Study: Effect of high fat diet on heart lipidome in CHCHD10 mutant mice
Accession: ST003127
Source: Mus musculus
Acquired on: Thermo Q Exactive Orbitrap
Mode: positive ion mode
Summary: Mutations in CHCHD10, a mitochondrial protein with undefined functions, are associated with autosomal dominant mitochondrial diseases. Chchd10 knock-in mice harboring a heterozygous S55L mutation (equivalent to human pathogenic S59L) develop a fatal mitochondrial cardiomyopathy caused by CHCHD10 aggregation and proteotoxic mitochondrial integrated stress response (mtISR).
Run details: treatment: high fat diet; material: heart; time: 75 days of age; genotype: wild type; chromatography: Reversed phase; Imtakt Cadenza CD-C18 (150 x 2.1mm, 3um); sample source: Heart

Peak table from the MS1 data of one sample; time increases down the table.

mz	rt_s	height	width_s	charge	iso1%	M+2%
647.302	456	4.8e5	6	-	-	-
508.339	456	3.6e5	6	-	-	-
582.421	456	3.4e5	5	-	-	-
784.577	457	2.2e6	9	1	52	11
671.345	457	8.1e5	12	1	48	-
714.534	457	6.4e5	8	1	33	-
300.289	459	1.2e6	9	1	19	-
452.313	459	7.6e5	7	1	23	-
442.388	462	6.7e5	9	1	26	-
563.349	462	5.6e5	8	1	31	-
541.366	463	5.1e5	8	1	41	-
376.318	463	3.3e5	14	1	33	-
540.445	463	3.2e5	18	1	31	-
1027.668	464	3.7e6	10	1	54	14
542.261	464	6.3e5	18	-	-	-
1049.650	464	5.2e5	6	1	67	-
694.464	464	5.0e5	9	1	31	-
468.404	464	4.3e5	11	1	36	-
532.337	464	3.1e5	6	1	35	-
740.550	465	3.5e6	9	1	47	12
314.341	465	2.0e6	13	1	22	-
510.355	465	8.5e5	9	1	39	-
1024.574	465	4.8e5	12	1	46	-
1043.640	465	3.2e5	12	1	78	-
1005.686	466	4.6e6	9	1	60	21
670.510	466	6.8e5	9	1	42	14
1019.557	466	5.9e5	9	1	67	-
650.438	466	5.3e5	9	1	36	-
501.297	466	4.5e5	10	-	-	-
461.263	466	3.7e5	12	-	-	-
997.614	466	3.7e5	9	-	-	-
341.304	468	5.6e6	10	1	25	4
986.122	468	1.0e6	8	1	29	-
583.444	468	8.9e5	8	1	36	-
994.105	468	7.3e5	6	1	20	-
566.275	468	6.1e5	14	1	32	-
310.309	468	5.7e5	10	1	30	-
501.799	468	5.4e5	5	-	-	-
741.954	468	4.9e5	8	2	62	-
994.605	468	3.9e5	5	-	-	-
1005.097	468	3.7e5	9	-	-	-
990.096	468	3.0e5	8	2	124	-
1007.603	469	2.4e6	13	1	56	17
1001.590	469	2.2e6	9	1	52	24
354.336	469	9.4e5	13	1	24	-
336.325	469	6.0e5	12	1	31	-
1016.549	469	6.0e5	12	1	102	42
576.401	469	5.3e5	9	1	39	-
421.271	469	4.4e5	9	1	28	-
838.597	469	4.2e5	15	2	58	-
982.612	469	3.7e5	6	2	112	-
993.605	469	3.7e5	8	-	-	-
536.242	469	3.5e5	10	1	14	53
581.240	469	3.2e5	10	1	46	-
595.293	469	3.1e5	12	1	46	-
996.611	470	7.3e5	10	2	83	-
588.258	470	4.0e5	15	-	-	-
904.830	470	3.2e5	13	1	41	-
1002.091	470	3.0e5	8	-	-	-
810.600	470	3.0e5	12	-	-	-
1039.539	470	2.9e5	12	-	-	-
1023.572	471	7.8e5	13	-	-	-
566.381	471	5.7e5	8	1	39	-
989.656	471	3.5e5	6	1	63	-
508.339	472	1.7e6	9	1	29	-
1029.586	472	6.5e5	15	1	58	-
496.420	472	3.0e5	17	1	33	-
696.525	473	5.3e6	9	1	38	10
526.287	473	3.2e6	18	1	26	6
326.305	473	1.5e6	11	1	22	-
518.321	473	3.8e5	7	1	34	-
530.321	474	3.7e5	8	1	34	-
538.387	476	9.2e5	12	1	32	-
626.483	476	6.8e5	8	1	41	-
611.266	476	4.0e5	12	1	30	-
373.211	477	7.5e5	8	1	23	-
435.182	477	3.1e5	11	1	28	-
367.194	477	3.1e5	7	1	21	-
654.332	482	2.9e5	9	1	42	-
652.500	483	5.0e6	10	1	36	8
508.377	483	4.7e6	10	1	28	5
530.358	483	4.1e5	11	1	27	-
625.365	484	5.2e5	12	1	33	9
651.381	485	3.5e6	11	1	37	8
673.362	485	1.1e6	11	1	41	6
582.458	485	5.1e5	9	1	32	-
695.344	485	3.1e5	11	1	34	-
609.391	488	6.7e5	10	1	37	8
587.409	488	3.1e5	9	1	47	-
684.526	493	3.1e5	10	1	40	-
608.473	494	4.0e6	10	1	36	7
537.334	494	2.3e6	10	1	30	3
515.352	494	1.1e6	11	1	34	4
385.288	494	7.5e5	11	1	25	-
553.308	494	4.2e5	9	1	32	12
538.387	498	5.2e6	12	1	30	6
282.279	498	1.1e6	10	1	21	-
510.392	499	2.5e6	10	1	30	5
431.384	499	8.0e5	8	1	29	-
408.308	500	1.3e6	8	1	27	3
560.368	500	7.4e5	10	1	30	-
678.470	500	7.4e5	13	1	43	10
424.282	500	5.0e5	10	1	32	-
444.331	500	4.9e5	10	1	29	-
430.364	500	3.6e5	8	1	31	-
902.816	500	3.0e5	43	-	-	-
541.367	501	4.8e6	8	1	33	5
907.349	501	3.1e6	10	1	66	18
930.425	501	2.9e6	10	1	64	20
986.487	501	2.8e6	8	1	65	25
411.303	501	2.8e6	10	1	28	4
546.353	501	2.1e6	10	-	-	-
972.472	501	1.7e6	10	1	64	22
579.322	501	1.1e6	10	1	31	9
923.323	501	1.1e6	10	1	59	27
523.356	501	9.2e5	8	-	-	-
677.395	501	9.1e5	11	1	38	10
958.456	501	4.3e5	10	1	65	23
929.405	501	4.2e5	8	-	-	-
532.373	501	4.0e5	8	1	32	-
359.166	501	3.4e5	10	-	-	-
411.181	503	6.6e5	10	1	22	-
640.499	503	4.1e5	10	1	44	-
349.211	503	3.5e5	10	1	22	-
343.194	503	3.1e5	8	1	21	-
429.154	503	3.1e5	11	1	25	50
418.216	504	5.9e5	10	1	28	-
361.167	504	5.4e5	10	1	18	34
790.558	504	3.7e5	12	1	52	14
564.446	505	3.6e6	8	1	32	6
846.563	505	3.1e5	11	1	64	21
386.325	507	1.2e6	12	1	23	-
757.648	507	9.3e5	7	1	46	10
773.622	507	3.3e5	7	1	42	16
488.311	509	5.6e6	10	1	27	4
953.633	509	5.6e5	7	1	48	13
448.296	509	4.7e5	10	1	25	-
975.614	509	3.3e5	7	1	56	16
510.293	510	1.9e6	11	1	27	4
931.650	510	7.9e5	7	1	58	18
504.285	510	5.2e5	10	1	24	23
526.267	511	3.0e5	11	1	24	-
595.271	511	2.9e5	11	1	27	-
492.345	513	4.6e5	10	1	34	-
596.473	515	4.0e5	9	1	32	-
520.421	517	2.0e6	10	1	30	6
589.365	520	8.4e5	12	1	35	7
567.383	520	6.3e5	11	1	35	-
437.320	520	3.5e5	11	1	27	-
326.378	521	2.0e6	14	1	25	3
431.384	523	3.1e5	15	-	-	-
312.362	525	1.5e6	11	1	26	-
628.195	525	7.6e5	11	1	54	39
468.346	525	5.4e5	9	1	30	-
518.322	525	3.2e5	15	1	30	-
546.353	526	2.1e6	10	1	29	6
408.308	526	2.1e6	7	1	24	3
508.436	526	1.4e6	10	1	36	8
424.282	526	9.2e5	7	1	26	6
394.217	526	8.9e5	11	1	25	-
552.403	526	8.4e5	11	1	35	6
337.167	526	6.0e5	11	1	21	40
822.564	526	5.7e5	10	1	52	18
574.384	526	4.2e5	9	1	31	-
790.560	526	4.2e5	12	1	50	15
362.303	526	3.8e5	7	1	22	-
387.182	526	3.1e5	11	1	21	-
523.361	527	7.7e5	9	-	-	-
405.155	527	3.2e5	11	1	19	34
539.349	529	3.3e6	9	1	30	2
517.368	529	2.0e6	9	1	30	4
387.304	529	1.4e6	9	1	22	4
476.395	529	7.8e5	9	1	26	-
555.323	529	4.9e5	9	1	31	-
499.357	529	4.4e5	9	1	31	-
500.431	533	3.5e5	10	1	34	-
565.365	537	6.3e6	10	1	33	5
543.383	537	5.0e6	10	1	33	4
413.320	537	2.8e6	10	1	26	4
588.442	537	3.8e5	10	1	38	-
581.339	538	1.2e6	10	1	32	12
552.403	549	6.4e6	11	1	32	6
574.385	549	6.2e5	11	1	32	6
578.419	549	4.1e5	11	1	30	7
742.568	551	5.3e5	10	1	43	11
651.381	551	4.7e5	14	1	36	9
925.521	552	1.4e6	10	1	51	16
337.274	552	4.4e5	11	1	26	-
947.503	553	8.1e5	10	1	51	18
969.485	553	3.4e5	10	1	55	18
591.381	556	1.5e6	10	1	36	5
569.399	556	1.4e6	9	1	35	6
439.335	556	7.5e5	9	1	28	-
511.283	558	4.0e5	9	1	28	-
552.310	558	3.7e5	10	1	32	-
470.421	562	4.2e5	11	1	30	-
393.298	563	3.2e5	73	1	24	-
698.542	564	5.7e5	11	1	42	10
925.521	571	3.0e6	11	1	50	15
947.502	571	1.9e6	11	1	51	16
